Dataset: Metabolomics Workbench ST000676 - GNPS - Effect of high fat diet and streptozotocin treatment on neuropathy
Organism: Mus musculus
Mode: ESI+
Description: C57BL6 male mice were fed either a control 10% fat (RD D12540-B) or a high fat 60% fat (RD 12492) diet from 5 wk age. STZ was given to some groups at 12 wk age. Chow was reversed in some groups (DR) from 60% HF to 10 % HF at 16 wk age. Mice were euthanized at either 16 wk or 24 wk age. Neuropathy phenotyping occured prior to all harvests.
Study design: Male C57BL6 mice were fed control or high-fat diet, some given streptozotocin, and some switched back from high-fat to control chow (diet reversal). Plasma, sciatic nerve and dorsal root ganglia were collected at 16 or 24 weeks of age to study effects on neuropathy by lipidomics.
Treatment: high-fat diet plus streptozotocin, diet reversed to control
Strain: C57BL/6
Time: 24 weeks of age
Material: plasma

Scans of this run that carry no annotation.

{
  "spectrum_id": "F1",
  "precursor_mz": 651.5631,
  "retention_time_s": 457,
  "peak_mz": [651.5652, 459.3217, 459.2967, 403.2399, 347.1721, 193.1229, 88.1155, 59.0624],
  "intensity": [100, 4, 10, 3, 8, 3, 1, 24]
}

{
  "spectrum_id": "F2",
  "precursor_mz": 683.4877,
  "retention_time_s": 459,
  "peak_mz": [683.4877, 666.4628, 610.3985, 609.3956, 554.3383, 553.3340, 498.2741, 497.2719],
  "intensity": [25, 100, 22, 6, 10, 6, 6, 6]
}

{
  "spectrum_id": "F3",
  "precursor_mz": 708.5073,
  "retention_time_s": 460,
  "peak_mz": [708.5099, 663.4540, 607.3906, 567.5594, 551.3238, 495.2663],
  "intensity": [100, 43, 18, 4, 11, 8]
}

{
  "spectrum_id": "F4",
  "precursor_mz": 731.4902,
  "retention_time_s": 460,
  "peak_mz": [731.4880, 663.4445, 607.3834, 590.5535, 393.2957, 392.2910, 368.3248, 340.2939, 339.2881, 69.0477],
  "intensity": [100, 9, 5, 18, 9, 10, 10, 20, 18, 9]
}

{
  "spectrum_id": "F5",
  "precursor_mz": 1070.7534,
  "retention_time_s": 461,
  "peak_mz": [1070.7567, 680.4778, 663.4517, 607.3888],
  "intensity": [23, 29, 100, 9]
}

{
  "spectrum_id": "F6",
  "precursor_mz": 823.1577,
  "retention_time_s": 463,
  "peak_mz": [823.1564, 813.6918, 810.6501, 809.6506, 777.5834, 776.5941, 751.5953, 750.5843, 626.5698, 184.0729],
  "intensity": [52, 12, 82, 100, 16, 23, 12, 26, 9, 12]
}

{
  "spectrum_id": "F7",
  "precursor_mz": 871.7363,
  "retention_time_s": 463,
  "peak_mz": [871.7365, 813.6833, 184.0730],
  "intensity": [18, 100, 14]
}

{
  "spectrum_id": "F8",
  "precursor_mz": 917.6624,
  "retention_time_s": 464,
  "peak_mz": [917.6655, 835.6654, 776.5907, 652.6002],
  "intensity": [100, 97, 16, 6]
}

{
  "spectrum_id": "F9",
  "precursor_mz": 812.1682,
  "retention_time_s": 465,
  "peak_mz": [812.1643, 810.6559, 809.6488, 788.6693, 787.6722, 753.5375, 752.5850, 629.5531, 628.5847, 184.0724],
  "intensity": [51, 98, 100, 57, 70, 54, 31, 23, 21, 74]
}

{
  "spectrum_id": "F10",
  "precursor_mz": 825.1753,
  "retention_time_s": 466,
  "peak_mz": [814.6858, 813.6847, 810.6509, 777.5981, 776.5861, 766.5504, 653.5981, 652.5986, 185.0753, 184.0729],
  "intensity": [52, 60, 6, 11, 11, 5, 5, 5, 5, 100]
}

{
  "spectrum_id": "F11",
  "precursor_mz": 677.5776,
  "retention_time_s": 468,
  "peak_mz": [677.5811, 617.1793, 616.1802, 579.5339, 558.1756, 59.0628],
  "intensity": [100, 51, 3, 48, 2, 14]
}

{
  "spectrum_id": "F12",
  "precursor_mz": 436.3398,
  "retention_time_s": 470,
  "peak_mz": [436.3456, 419.3246, 419.3012, 391.2948, 391.2775, 353.2139, 279.1625, 261.0439, 167.0340, 149.0218],
  "intensity": [100, 9, 14, 47, 13, 9, 11, 10, 19, 39]
}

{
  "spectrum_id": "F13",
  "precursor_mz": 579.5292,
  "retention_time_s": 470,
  "peak_mz": [579.5330, 301.1407],
  "intensity": [19, 100]
}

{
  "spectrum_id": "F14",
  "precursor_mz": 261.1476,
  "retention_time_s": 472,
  "peak_mz": [201.0669, 201.0259, 180.9808, 160.0020, 159.9913, 159.0065, 158.9949, 140.9995, 99.9782, 98.9739],
  "intensity": [67, 100, 95, 15, 15, 15, 74, 42, 52, 99]
}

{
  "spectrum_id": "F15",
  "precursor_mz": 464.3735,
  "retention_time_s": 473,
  "peak_mz": [464.3687, 429.3492, 429.2498, 391.3566, 390.3382, 382.3914, 186.1599, 149.0228, 74.0983],
  "intensity": [100, 6, 3, 3, 6, 4, 4, 6, 60]
}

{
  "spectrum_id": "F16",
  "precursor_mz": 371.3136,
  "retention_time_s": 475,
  "peak_mz": [371.3190, 356.2300, 355.2187, 354.3728, 354.3476, 311.3080, 268.9777, 166.9489, 129.0541, 59.0606],
  "intensity": [56, 21, 16, 21, 21, 13, 100, 43, 31, 28]
}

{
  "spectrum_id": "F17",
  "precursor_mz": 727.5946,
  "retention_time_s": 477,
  "peak_mz": [686.4415, 669.5059, 449.3534, 369.3629, 59.0611],
  "intensity": [100, 4, 37, 5, 10]
}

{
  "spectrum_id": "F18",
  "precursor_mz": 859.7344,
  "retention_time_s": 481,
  "peak_mz": [801.6823, 799.4850, 783.6633, 184.0712],
  "intensity": [100, 4, 5, 18]
}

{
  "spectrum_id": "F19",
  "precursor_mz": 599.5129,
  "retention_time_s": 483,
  "peak_mz": [599.5205, 581.5682, 581.5417, 510.3874, 413.2779, 370.3614, 321.2393, 231.0941, 167.0382, 59.0633],
  "intensity": [100, 2, 3, 3, 2, 2, 5, 5, 2, 16]
}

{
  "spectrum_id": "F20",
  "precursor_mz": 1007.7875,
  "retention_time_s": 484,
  "peak_mz": [934.6476, 934.6182, 878.5526, 877.5546, 617.5140, 413.2647, 312.2027, 311.2007, 255.1369, 219.1726],
  "intensity": [10, 26, 24, 10, 100, 58, 15, 15, 12, 10]
}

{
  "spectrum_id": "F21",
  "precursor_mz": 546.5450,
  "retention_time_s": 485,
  "peak_mz": [546.5439, 544.7788, 529.3897, 528.1401, 428.3558, 333.3088, 165.0847, 151.0956, 133.0851, 89.0603],
  "intensity": [100, 4, 8, 2, 5, 2, 3, 36, 2, 5]
}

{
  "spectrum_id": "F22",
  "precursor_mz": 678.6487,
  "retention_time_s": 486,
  "peak_mz": [678.6487, 661.4451, 660.6070, 643.5510, 643.5215, 618.1997, 602.5918, 580.5320, 563.5263, 59.0624],
  "intensity": [100, 6, 2, 1, 2, 3, 3, 16, 1, 9]
}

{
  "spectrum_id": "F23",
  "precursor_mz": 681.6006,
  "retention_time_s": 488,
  "peak_mz": [681.6013, 664.4537, 608.3922, 552.3300, 496.2681, 495.2718],
  "intensity": [13, 100, 23, 13, 9, 4]
}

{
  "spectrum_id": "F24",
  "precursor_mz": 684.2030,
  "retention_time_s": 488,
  "peak_mz": [684.2001, 643.2756, 429.0887, 400.9838, 355.0728, 341.0176, 281.0517, 221.0847, 207.0327, 147.0625],
  "intensity": [100, 2, 20, 2, 8, 11, 2, 3, 2, 1]
}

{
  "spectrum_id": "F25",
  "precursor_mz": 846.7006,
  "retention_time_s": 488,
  "peak_mz": [788.6174, 759.5751, 684.6445, 666.6442, 282.2739, 184.0686],
  "intensity": [4, 9, 100, 38, 5, 6]
}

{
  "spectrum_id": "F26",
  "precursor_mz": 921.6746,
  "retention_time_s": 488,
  "peak_mz": [921.6836, 643.5273, 301.1415],
  "intensity": [30, 100, 11]
}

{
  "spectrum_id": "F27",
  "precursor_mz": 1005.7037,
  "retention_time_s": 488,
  "peak_mz": [1005.6993, 988.7439, 988.7015, 932.6213, 876.5760, 876.5264, 820.4805, 311.2010, 255.1355, 219.1730],
  "intensity": [100, 3, 3, 18, 9, 7, 5, 12, 6, 8]
}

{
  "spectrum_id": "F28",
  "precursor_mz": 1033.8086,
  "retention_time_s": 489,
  "peak_mz": [1033.7948, 643.5263, 642.5810, 413.2633],
  "intensity": [63, 100, 4, 32]
}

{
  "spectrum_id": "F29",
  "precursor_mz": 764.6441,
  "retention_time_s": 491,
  "peak_mz": [579.5305, 575.4987, 491.3721, 467.3727, 102.1281],
  "intensity": [100, 23, 32, 15, 7]
}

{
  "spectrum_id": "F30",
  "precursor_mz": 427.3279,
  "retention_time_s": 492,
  "peak_mz": [427.3286, 418.3203, 344.9868, 264.2670, 262.9923, 203.1285, 185.1206, 162.9457, 149.0244, 105.0263],
  "intensity": [100, 25, 7, 13, 8, 11, 15, 17, 9, 8]
}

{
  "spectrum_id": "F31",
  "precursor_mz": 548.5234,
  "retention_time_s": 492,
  "peak_mz": [531.4786, 475.4143, 419.3510, 167.0695, 163.1103, 149.0594, 107.0493],
  "intensity": [17, 100, 85, 19, 5, 37, 15]
}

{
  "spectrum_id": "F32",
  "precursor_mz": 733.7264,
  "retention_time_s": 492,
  "peak_mz": [733.7233, 628.5822, 616.1890, 616.1644, 592.5936, 592.5566, 420.3267, 184.0730, 88.1184, 88.1114],
  "intensity": [100, 27, 9, 9, 26, 9, 10, 18, 6, 11]
}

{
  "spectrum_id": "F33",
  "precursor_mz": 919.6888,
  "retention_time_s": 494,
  "peak_mz": [919.6849, 837.6813, 778.6088, 654.6179],
  "intensity": [100, 83, 16, 4]
}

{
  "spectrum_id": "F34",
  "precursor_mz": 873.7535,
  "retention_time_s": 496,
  "peak_mz": [815.6974, 786.6052, 184.0722],
  "intensity": [100, 6, 12]
}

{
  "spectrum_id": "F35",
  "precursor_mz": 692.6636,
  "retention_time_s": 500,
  "peak_mz": [692.6659, 414.2689, 413.2656, 302.1464, 301.1411],
  "intensity": [37, 100, 68, 19, 30]
}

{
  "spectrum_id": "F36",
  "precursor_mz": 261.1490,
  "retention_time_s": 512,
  "peak_mz": [226.1386, 203.0222, 201.0198, 160.0014, 158.9960, 141.0020, 140.9774, 99.9765, 98.9863, 98.9733],
  "intensity": [27, 25, 38, 82, 55, 67, 28, 35, 57, 100]
}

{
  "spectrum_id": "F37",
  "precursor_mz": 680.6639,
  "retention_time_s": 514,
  "peak_mz": [680.6626, 663.4529, 607.3880, 551.3282, 495.2644, 59.0621],
  "intensity": [52, 100, 26, 18, 14, 5]
}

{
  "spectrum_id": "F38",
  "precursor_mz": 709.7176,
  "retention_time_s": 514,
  "peak_mz": [692.4916, 691.6265, 668.2610, 622.6359, 622.5950, 604.6251, 604.5850, 594.5568, 594.5286, 88.1117],
  "intensity": [14, 20, 19, 31, 43, 21, 29, 16, 13, 100]
}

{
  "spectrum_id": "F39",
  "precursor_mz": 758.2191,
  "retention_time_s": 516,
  "peak_mz": [758.2209, 503.1049, 429.0880, 415.0369, 355.0689, 341.0178, 281.0504, 221.0837, 184.0727, 147.0643],
  "intensity": [100, 13, 8, 4, 4, 6, 13, 3, 2, 1]
}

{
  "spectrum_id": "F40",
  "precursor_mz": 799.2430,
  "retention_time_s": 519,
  "peak_mz": [799.2466, 737.4404, 392.2860, 391.2830, 280.1617, 279.1602, 184.0740, 167.0338, 149.0217, 59.0628],
  "intensity": [100, 3, 20, 24, 2, 2, 2, 2, 7, 5]
}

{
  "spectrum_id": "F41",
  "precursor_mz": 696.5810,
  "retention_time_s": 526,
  "peak_mz": [679.5847, 679.5556, 581.5399, 580.5350, 579.5366, 369.3520, 311.2222, 293.2100],
  "intensity": [4, 13, 100, 4, 11, 82, 11, 8]
}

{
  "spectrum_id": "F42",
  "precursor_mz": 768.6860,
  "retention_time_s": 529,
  "peak_mz": [627.5319, 579.5317, 495.4021, 467.3720, 88.1132],
  "intensity": [5, 76, 66, 100, 7]
}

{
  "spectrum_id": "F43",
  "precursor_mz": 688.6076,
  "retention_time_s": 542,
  "peak_mz": [688.5999, 671.5437, 671.5114, 393.2897, 392.2857, 391.2802, 369.3511, 280.1632, 279.1603, 149.0233],
  "intensity": [100, 4, 4, 15, 16, 8, 6, 5, 5, 6]
}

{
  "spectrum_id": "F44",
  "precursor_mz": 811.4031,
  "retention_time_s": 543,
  "peak_mz": [811.4037, 709.3783, 184.0722],
  "intensity": [100, 29, 4]
}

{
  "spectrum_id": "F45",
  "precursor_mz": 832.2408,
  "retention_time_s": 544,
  "peak_mz": [832.2391, 577.1251, 503.1074, 429.0867, 415.0354, 355.0688, 341.0162, 281.0505, 221.0834, 184.0724],
  "intensity": [100, 2, 3, 3, 2, 18, 2, 6, 3, 1]
}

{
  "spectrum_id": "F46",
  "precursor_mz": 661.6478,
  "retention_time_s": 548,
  "peak_mz": [661.6513, 626.6119, 360.3512, 346.3377, 301.1420],
  "intensity": [11, 100, 8, 7, 10]
}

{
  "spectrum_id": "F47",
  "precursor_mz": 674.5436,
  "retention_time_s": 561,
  "peak_mz": [639.6233, 359.3454],
  "intensity": [100, 15]
}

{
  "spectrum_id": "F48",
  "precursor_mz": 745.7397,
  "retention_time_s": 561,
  "peak_mz": [745.7390, 384.3698, 88.1131, 88.0774, 59.0639],
  "intensity": [100, 2, 38, 4, 4]
}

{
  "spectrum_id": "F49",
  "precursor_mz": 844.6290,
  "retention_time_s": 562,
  "peak_mz": [844.6231, 786.5951, 784.5808, 680.6207, 186.9955],
  "intensity": [100, 7, 3, 70, 4]
}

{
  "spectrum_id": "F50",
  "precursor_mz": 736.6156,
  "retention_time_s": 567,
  "peak_mz": [736.6060, 719.5828, 701.5742, 683.5599, 449.2897, 447.2738, 431.2825, 194.9948, 179.0004],
  "intensity": [100, 14, 39, 6, 3, 2, 13, 2, 6]
}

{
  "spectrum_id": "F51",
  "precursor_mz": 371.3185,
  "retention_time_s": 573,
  "peak_mz": [355.2209, 268.9774, 259.1832, 166.9530, 147.0663, 129.0540, 111.0435, 101.0624, 59.0637],
  "intensity": [13, 100, 6, 39, 10, 24, 5, 6, 10]
}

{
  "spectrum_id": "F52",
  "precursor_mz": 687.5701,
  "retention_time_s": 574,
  "peak_mz": [687.5643, 392.2880, 391.2842, 369.3548, 319.2270, 280.1639, 279.1582, 205.0876, 150.0253, 149.0220],
  "intensity": [100, 35, 24, 17, 6, 9, 12, 3, 4, 14]
}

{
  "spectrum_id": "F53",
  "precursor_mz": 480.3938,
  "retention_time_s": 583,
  "peak_mz": [480.3976, 463.3700, 462.2506, 445.3621, 414.2610, 174.1218, 167.9927, 89.1159, 88.1128],
  "intensity": [100, 6, 14, 7, 4, 4, 18, 39, 89]
}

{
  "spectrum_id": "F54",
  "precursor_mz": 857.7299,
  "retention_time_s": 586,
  "peak_mz": [857.7310, 798.5247, 797.5120, 797.4420, 792.5505, 774.5916, 774.5438, 774.5151, 762.5003, 59.0614],
  "intensity": [100, 1, 1, 3, 12, 2, 4, 2, 9, 3]
}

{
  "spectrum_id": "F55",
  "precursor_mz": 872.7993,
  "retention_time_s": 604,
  "peak_mz": [855.7322, 601.5082, 600.5037, 599.4957, 577.5082, 576.5045, 575.4940, 574.4886, 573.4818, 572.4749],
  "intensity": [100, 75, 60, 45, 51, 48, 92, 74, 50, 26]
}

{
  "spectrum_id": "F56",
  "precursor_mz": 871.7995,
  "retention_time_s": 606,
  "peak_mz": [854.7291, 600.5040, 599.5018, 598.4886, 597.4855, 576.5034, 575.5007, 574.4881, 573.4858, 572.4729],
  "intensity": [100, 57, 27, 75, 36, 95, 57, 81, 46, 34]
}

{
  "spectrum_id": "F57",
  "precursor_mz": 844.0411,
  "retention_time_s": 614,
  "peak_mz": [549.4650, 547.4818, 184.0758],
  "intensity": [100, 33, 58]
}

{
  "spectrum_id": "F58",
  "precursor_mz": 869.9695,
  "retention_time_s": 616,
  "peak_mz": [866.9069, 855.7437, 811.6899, 811.6187, 811.5712, 782.5748, 782.5450, 599.5137, 573.4876, 184.0727],
  "intensity": [18, 67, 17, 13, 9, 100, 26, 7, 22, 37]
}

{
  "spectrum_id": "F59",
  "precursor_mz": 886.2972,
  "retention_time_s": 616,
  "peak_mz": [886.2947, 867.8288, 614.8959, 613.8898, 582.8369, 581.8336, 580.8290, 564.5056],
  "intensity": [100, 2, 3, 26, 3, 47, 5, 3]
}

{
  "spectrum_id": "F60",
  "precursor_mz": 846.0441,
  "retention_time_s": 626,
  "peak_mz": [787.6243, 758.5818, 758.5560, 758.5403, 575.4858, 574.4846, 573.4744, 549.4792, 264.2662, 184.0763],
  "intensity": [20, 100, 35, 60, 39, 26, 43, 26, 24, 30]
}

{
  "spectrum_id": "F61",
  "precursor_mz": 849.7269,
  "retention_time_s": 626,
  "peak_mz": [832.7463, 604.5377, 578.5198, 577.5165, 576.5046, 575.5017, 552.5062, 551.5010, 550.4896, 549.4861],
  "intensity": [9, 14, 74, 44, 100, 66, 32, 18, 71, 47]
}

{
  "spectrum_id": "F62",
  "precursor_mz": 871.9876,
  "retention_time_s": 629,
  "peak_mz": [784.6252, 784.5790, 601.5069, 600.5340, 600.5035, 575.5066, 574.4785, 573.5165, 573.4996, 563.5385],
  "intensity": [26, 100, 30, 46, 15, 22, 74, 22, 48, 22]
}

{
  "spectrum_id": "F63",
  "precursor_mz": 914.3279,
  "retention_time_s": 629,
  "peak_mz": [914.3232, 614.8895, 613.8905, 612.8834, 611.8770, 610.8711, 609.8649, 608.8588],
  "intensity": [100, 3, 15, 33, 50, 58, 55, 8]
}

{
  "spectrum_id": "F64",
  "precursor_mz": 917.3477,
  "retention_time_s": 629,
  "peak_mz": [917.3425, 914.4125, 614.8947, 613.8892, 612.8830, 611.8785, 610.9040],
  "intensity": [100, 4, 19, 73, 92, 26, 4]
}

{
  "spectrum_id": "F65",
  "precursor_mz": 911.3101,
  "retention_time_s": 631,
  "peak_mz": [911.3088, 905.7632, 613.8901, 612.8859, 611.8754, 610.8701, 609.8660, 608.8598, 607.8542, 606.8480],
  "intensity": [100, 2, 2, 5, 8, 11, 16, 18, 19, 16]
}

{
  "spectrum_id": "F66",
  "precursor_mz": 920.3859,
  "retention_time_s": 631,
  "peak_mz": [616.8980, 615.8984, 614.8957, 613.8915],
  "intensity": [6, 100, 89, 38]
}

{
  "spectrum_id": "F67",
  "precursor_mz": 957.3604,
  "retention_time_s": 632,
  "peak_mz": [957.3653, 675.5206, 674.5236, 59.0624],
  "intensity": [100, 3, 5, 3]
}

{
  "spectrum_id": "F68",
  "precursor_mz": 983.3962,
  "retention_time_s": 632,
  "peak_mz": [983.3996, 924.2901, 700.5302, 88.1126],
  "intensity": [100, 3, 3, 9]
}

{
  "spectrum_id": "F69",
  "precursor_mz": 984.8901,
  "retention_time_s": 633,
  "peak_mz": [984.8849, 981.7655, 102.1273, 88.1135],
  "intensity": [100, 1, 20, 1]
}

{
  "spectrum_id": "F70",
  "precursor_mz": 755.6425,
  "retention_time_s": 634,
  "peak_mz": [755.6493, 696.5977, 696.5755, 696.5594, 695.5273, 369.3730, 369.3519, 59.0693, 59.0619],
  "intensity": [100, 22, 9, 2, 2, 6, 14, 2, 15]
}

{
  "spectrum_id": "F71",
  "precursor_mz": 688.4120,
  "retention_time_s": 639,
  "peak_mz": [671.3935, 393.2953, 392.2966, 392.2734, 391.2793, 369.3519, 367.3321, 280.1618, 149.0269],
  "intensity": [8, 7, 13, 13, 23, 100, 4, 16, 17]
}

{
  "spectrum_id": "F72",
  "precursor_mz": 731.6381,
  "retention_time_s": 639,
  "peak_mz": [731.6464, 666.4163, 386.3881, 386.3631, 385.3744, 384.3867, 384.3684, 384.3544, 383.3575, 59.0623],
  "intensity": [100, 2, 2, 2, 8, 5, 4, 2, 6, 11]
}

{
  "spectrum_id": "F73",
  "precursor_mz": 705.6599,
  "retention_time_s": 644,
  "peak_mz": [384.3706, 383.3667],
  "intensity": [100, 76]
}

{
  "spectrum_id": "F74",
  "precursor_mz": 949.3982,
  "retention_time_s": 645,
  "peak_mz": [949.4002, 671.5886, 645.9449, 644.9385, 643.9341, 613.9114, 613.8835, 612.8820, 604.5450, 301.1400],
  "intensity": [100, 2, 14, 26, 2, 2, 4, 11, 2, 9]
}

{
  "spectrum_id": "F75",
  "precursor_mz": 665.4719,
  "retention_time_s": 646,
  "peak_mz": [665.4628, 648.5749, 630.5595, 630.5339, 609.4082, 370.3546, 369.3512],
  "intensity": [18, 11, 4, 11, 8, 44, 100]
}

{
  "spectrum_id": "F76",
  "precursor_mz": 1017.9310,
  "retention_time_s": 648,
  "peak_mz": [1017.9337, 959.8069, 935.8056, 737.6948, 369.3509],
  "intensity": [100, 5, 2, 1, 37]
}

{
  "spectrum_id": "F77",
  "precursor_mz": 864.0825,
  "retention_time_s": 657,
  "peak_mz": [846.7842, 604.5430, 592.5677, 591.5723, 590.5581, 589.5436, 578.4984, 577.5331, 564.5399, 563.5409],
  "intensity": [17, 16, 11, 9, 39, 19, 7, 6, 100, 51]
}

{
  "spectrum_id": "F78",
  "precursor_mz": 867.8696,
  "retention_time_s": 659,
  "peak_mz": [580.5352, 579.5316],
  "intensity": [100, 74]
}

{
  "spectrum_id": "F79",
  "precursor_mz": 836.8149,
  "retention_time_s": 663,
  "peak_mz": [819.7791, 593.5802, 591.5761, 577.5203, 565.5535, 563.5349, 549.4789, 537.5217, 535.4991, 521.4634],
  "intensity": [32, 22, 25, 12, 62, 100, 9, 63, 8, 9]
}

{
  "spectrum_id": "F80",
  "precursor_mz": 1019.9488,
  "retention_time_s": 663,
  "peak_mz": [1019.9467, 937.8179, 737.6868, 369.3502],
  "intensity": [100, 24, 2, 32]
}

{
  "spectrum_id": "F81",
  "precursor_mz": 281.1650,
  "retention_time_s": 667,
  "peak_mz": [281.1669, 207.0918, 206.0876, 151.0274, 150.0258, 149.0224, 121.0272],
  "intensity": [29, 22, 10, 100, 91, 60, 5]
}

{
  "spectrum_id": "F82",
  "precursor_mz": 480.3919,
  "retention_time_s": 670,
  "peak_mz": [480.3932, 462.2586, 167.9927, 89.1154, 88.1122],
  "intensity": [100, 6, 16, 33, 71]
}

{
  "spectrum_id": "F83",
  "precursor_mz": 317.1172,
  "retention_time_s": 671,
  "peak_mz": [317.1157, 300.2571, 300.1376, 256.9712, 256.9566, 248.9677, 216.1168, 210.9897, 128.9540, 88.1089],
  "intensity": [100, 2, 7, 6, 8, 3, 3, 4, 2, 3]
}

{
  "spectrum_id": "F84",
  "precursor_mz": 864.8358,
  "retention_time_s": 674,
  "peak_mz": [864.8269, 847.8114, 619.6004, 605.5510, 593.5814, 591.5686, 577.5182, 565.5526, 563.5372, 549.4867],
  "intensity": [100, 14, 8, 3, 22, 66, 10, 57, 8, 5]
}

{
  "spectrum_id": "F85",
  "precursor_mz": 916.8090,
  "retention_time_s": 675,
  "peak_mz": [899.8428, 645.6224, 643.6023, 619.6010, 617.5852, 601.5189, 589.5556, 575.4998, 369.3516],
  "intensity": [28, 11, 33, 100, 56, 11, 7, 9, 5]
}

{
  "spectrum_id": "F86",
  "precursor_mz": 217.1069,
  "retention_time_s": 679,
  "peak_mz": [217.1039, 180.9799, 175.9822, 158.0105, 155.0667, 125.0542, 116.1504, 115.9584, 105.0312, 98.9744],
  "intensity": [100, 11, 13, 66, 12, 4, 6, 4, 6, 41]
}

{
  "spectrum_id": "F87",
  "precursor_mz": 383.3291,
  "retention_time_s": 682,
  "peak_mz": [383.3289, 301.1402],
  "intensity": [58, 100]
}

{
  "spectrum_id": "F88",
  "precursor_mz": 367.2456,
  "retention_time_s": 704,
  "peak_mz": [89.1159, 88.1129],
  "intensity": [36, 100]
}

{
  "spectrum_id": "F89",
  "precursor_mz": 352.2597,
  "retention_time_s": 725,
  "peak_mz": [74.0977],
  "intensity": [100]
}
